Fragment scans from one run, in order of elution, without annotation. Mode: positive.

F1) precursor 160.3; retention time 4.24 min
55.1 : 18, 83.2 : 9, 97.2 : 6, 100.2 : 100, 114.1 : 6, 125.2 : 5, 132.1 : 5, 160.2 : 10, 160.3 : 8, 160.3 : 10

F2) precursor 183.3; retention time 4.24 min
71.1 : 28, 97.2 : 23, 99.1 : 100, 123.2 : 24, 125.2 : 25, 127.2 : 16, 137.2 : 16, 155.3 : 20, 165.3 : 24, 183.3 : 52

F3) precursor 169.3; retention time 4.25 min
71.1 : 18, 81.2 : 36, 85.1 : 16, 99.1 : 26, 109.2 : 38, 123.2 : 21, 127.2 : 100, 141.2 : 25, 151.2 : 27, 169.3 : 81

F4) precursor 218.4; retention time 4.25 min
99.1 : 49, 123.2 : 11, 127.2 : 10, 137.2 : 9, 141.2 : 7, 155.3 : 17, 165.3 : 27, 177.1 : 10, 183.3 : 100, 218.4 : 16

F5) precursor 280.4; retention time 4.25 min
113.1 : 11, 136.2 : 29, 160.2 : 5, 188.2 : 100, 206.3 : 15, 220.3 : 32, 248.3 : 11, 280.4 : 73, 280.4 : 5, 280.5 : 7

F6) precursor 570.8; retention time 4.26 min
83.1 : 12, 124.2 : 31, 142.2 : 16, 167.2 : 27, 173.5 : 21, 174.3 : 100, 175.3 : 10, 211.3 : 7, 570.8 : 11, 570.8 : 9

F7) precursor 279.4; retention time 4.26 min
136.2 : 28, 188.2 : 100, 206.3 : 16, 219.3 : 16, 220.3 : 34, 248.3 : 11, 261.4 : 12, 279.4 : 49, 279.4 : 29, 279.4 : 10

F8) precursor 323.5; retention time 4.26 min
245.4 : 9, 263.4 : 8, 264.4 : 8, 291.4 : 18, 305.4 : 9, 305.5 : 24, 306.4 : 14, 323.4 : 26, 323.5 : 100, 323.5 : 35

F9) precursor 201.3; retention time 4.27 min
71.1 : 25, 81.2 : 18, 95.2 : 28, 99.1 : 100, 123.2 : 38, 125.2 : 17, 137.2 : 27, 155.3 : 29, 165.3 : 30, 183.3 : 69

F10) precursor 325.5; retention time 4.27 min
88.1 : 50, 99.1 : 83, 120.2 : 94, 144.2 : 57, 180.2 : 100, 263.4 : 71, 295.4 : 43, 309.5 : 47, 310.4 : 83, 310.5 : 45

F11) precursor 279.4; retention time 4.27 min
113.1 : 10, 136.2 : 30, 188.2 : 100, 206.3 : 16, 219.3 : 7, 220.3 : 33, 248.3 : 11, 261.4 : 7, 279.4 : 22, 279.4 : 16

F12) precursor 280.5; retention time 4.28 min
113.1 : 10, 120.2 : 9, 136.2 : 30, 188.2 : 100, 189.2 : 8, 206.3 : 17, 220.3 : 34, 248.3 : 10, 280.4 : 66, 280.5 : 13

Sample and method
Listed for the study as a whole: Synechococcus, environmental samples
Instrument: Orbitrap ID-X
Study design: Interlaboratory comparison of LC-MS analysis of marine dissolved organic matter and algal extracts. Samples include algal extracts (A), a mixture (M), and dilutions/mixtures thereof, with blanks and QC mixes measured in triplicate in positive mode.
Sample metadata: method: Orbitrap ID-X, positive mode, MS2; extract: PPL solid-phase extraction
Title: DOM Interlab-LCMS 2021 - lab13
